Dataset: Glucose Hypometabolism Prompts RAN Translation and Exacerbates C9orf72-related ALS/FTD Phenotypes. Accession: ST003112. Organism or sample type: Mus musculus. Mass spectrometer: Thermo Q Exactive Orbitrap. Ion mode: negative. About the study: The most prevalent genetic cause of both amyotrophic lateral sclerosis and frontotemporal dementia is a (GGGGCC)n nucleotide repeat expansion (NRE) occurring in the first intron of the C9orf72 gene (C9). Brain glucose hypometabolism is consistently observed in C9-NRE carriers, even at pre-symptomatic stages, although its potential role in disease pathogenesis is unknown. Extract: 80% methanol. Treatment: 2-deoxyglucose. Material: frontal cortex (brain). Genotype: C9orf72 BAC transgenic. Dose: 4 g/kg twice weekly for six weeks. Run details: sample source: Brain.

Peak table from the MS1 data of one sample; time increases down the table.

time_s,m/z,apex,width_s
678,356.976,2.3e5,18
678,211.001,1.4e5,15
678,236.005,1.0e5,14
678,374.053,1.0e5,11
678,305.931,5.1e4,6
678,394.051,4.9e4,19
678,343.091,4.5e4,9
679,320.062,2.9e5,11
679,329.112,1.5e5,11
679,379.069,1.3e5,6
679,296.942,1.1e5,14
679,357.027,1.1e5,7
679,475.111,9.7e4,12
679,170.046,8.9e4,24
679,331.055,7.6e4,9
679,357.134,5.6e4,9
679,391.021,5.6e4,33
679,182.045,5.1e4,20
681,278.998,3.1e5,14
681,146.057,2.3e5,9
681,175.039,2.0e5,14
681,330.979,1.7e5,15
681,504.091,1.6e5,13
681,522.088,1.5e5,13
681,349.041,1.4e5,15
681,278.002,1.0e5,8
681,166.051,9.9e4,43
681,188.056,9.4e4,8
681,258.062,9.2e4,11
681,254.005,7.9e4,7
681,91.029,7.0e4,8
681,368.066,3.7e4,20
681,99.020,2.9e4,18
682,330.064,2.8e5,7
682,234.991,2.2e5,17
682,321.087,1.4e5,15
682,139.004,9.4e4,59
682,337.089,8.4e4,9
682,234.034,7.8e4,23
682,250.057,7.5e4,9
682,362.050,7.5e4,9
682,360.034,4.1e4,8
683,374.041,3.1e5,15
683,145.805,1.9e5,9
683,293.099,1.7e5,9
683,146.289,1.6e5,6
683,174.708,1.6e5,15
683,331.046,1.6e5,8
683,244.014,1.5e5,14
683,175.344,1.4e5,9
683,127.003,1.4e5,32
683,337.063,1.3e5,13
683,650.215,1.2e5,14
683,493.109,7.6e4,13
683,165.067,7.3e4,36
683,86.000,2.9e4,11
684,373.039,3.0e5,8
684,393.013,2.8e5,11
684,375.003,1.7e5,8
684,436.023,1.2e5,14
684,74.025,1.1e5,47
684,514.997,7.8e4,6
685,125.900,2.9e5,15
685,113.024,2.7e5,25
685,238.020,1.5e5,17
685,193.035,1.2e5,25
685,377.053,3.4e4,6
685,496.987,2.6e4,9
686,563.183,1.8e5,14
686,201.021,1.3e5,15
686,196.028,1.0e5,12
686,156.912,9.9e4,26
686,100.040,8.4e4,9
686,128.040,7.4e4,8
686,257.028,6.7e4,8
686,149.024,6.6e4,18
686,377.042,3.4e4,11
686,127.998,2.9e4,11
688,98.025,1.8e5,36
688,634.153,1.7e5,8
688,378.104,7.7e4,6
688,99.045,5.1e4,13
688,125.044,4.9e4,20
689,393.048,3.4e5,19
689,487.100,2.5e5,8
689,265.020,1.4e5,13
689,391.032,1.3e5,11
689,478.131,1.2e5,7
689,174.994,1.0e5,8
689,392.052,1.0e5,18
689,663.132,9.8e4,7
689,199.170,5.4e4,13
690,157.050,1.0e5,17
690,503.162,9.6e4,19
690,154.062,7.8e4,8
690,173.082,7.0e4,8
690,102.028,6.3e4,12
690,304.061,5.6e4,25
690,179.034,5.3e4,8
690,132.982,4.5e4,5
691,301.065,3.3e5,7
691,73.029,1.6e5,104
691,147.946,1.3e5,36
691,173.045,1.1e5,12
691,330.044,1.1e5,6
691,158.046,7.4e4,5
691,272.054,5.8e4,7
691,337.078,4.6e4,7
691,127.076,4.5e4,13
691,213.026,4.3e4,11
691,175.056,4.2e4,12
692,278.034,3.4e5,25
692,433.110,2.8e5,9
692,132.022,2.6e5,11
692,362.077,2.4e5,9
692,71.014,1.8e5,21
692,620.137,1.4e5,6
692,193.024,9.1e4,29
692,120.035,8.9e4,15
692,214.833,8.5e4,32
692,284.089,8.0e4,8
692,89.023,6.8e4,12
692,441.051,5.5e4,7
692,249.149,4.8e4,7
692,442.972,2.8e4,8
694,122.025,2.7e5,18
694,132.040,1.7e5,12
694,154.012,1.5e5,13
694,212.835,6.7e4,11
694,134.025,4.9e4,14
695,125.900,2.2e5,13
695,346.984,1.9e5,13
695,766.108,1.8e5,14
695,239.172,1.7e5,11
695,636.199,1.3e5,8
695,295.003,1.1e5,6
695,220.028,9.6e4,6
695,306.047,8.9e4,8
695,429.058,6.9e4,8
695,96.009,6.7e4,34
695,343.118,6.0e4,6
695,442.069,3.7e4,6
695,109.029,3.5e4,15
695,394.098,3.4e4,8
695,316.048,3.4e4,5
695,103.957,3.2e4,9
695,219.175,2.8e4,11
696,125.024,1.6e5,31
696,265.067,1.5e5,11
696,131.822,1.5e5,9
696,241.012,1.3e5,12
696,229.998,1.1e5,12
696,372.060,7.3e4,6
696,222.062,6.6e4,6
696,139.015,6.0e4,28
696,185.118,5.9e4,14
696,303.023,5.9e4,9
696,258.075,4.8e4,6
697,314.994,1.4e5,8
697,333.005,1.2e5,9
697,163.025,1.1e5,26
697,320.079,1.0e5,6
697,615.154,8.9e4,6
697,310.963,7.8e4,9
697,86.025,6.7e4,14
697,320.987,6.5e4,7
697,362.979,2.7e4,8
698,165.040,3.0e5,26
698,386.097,2.8e5,8
698,418.069,2.3e5,11
698,285.979,1.8e5,9
698,390.071,1.6e5,14
698,267.072,1.4e5,11
698,275.088,1.2e5,11
698,377.012,1.1e5,6
698,114.056,1.1e5,35
698,322.000,1.1e5,8
698,229.083,1.0e5,14
698,421.024,8.3e4,5
698,216.013,7.8e4,17
698,394.067,6.9e4,11
698,118.023,6.1e4,14
698,377.997,6.0e4,7
698,440.051,5.9e4,8
698,230.007,5.8e4,7
698,244.960,5.6e4,7
698,135.051,3.2e4,8
698,599.195,3.0e4,7
699,342.911,2.4e5,7
699,366.109,1.9e5,12
699,369.026,1.8e5,8
699,344.968,1.6e5,11
699,189.962,1.5e5,9
699,300.997,1.4e5,11
699,378.072,1.3e5,14
699,132.239,1.3e5,11
699,264.934,1.2e5,5
699,192.988,1.1e5,11
699,159.030,9.4e4,25
699,190.959,9.2e4,6
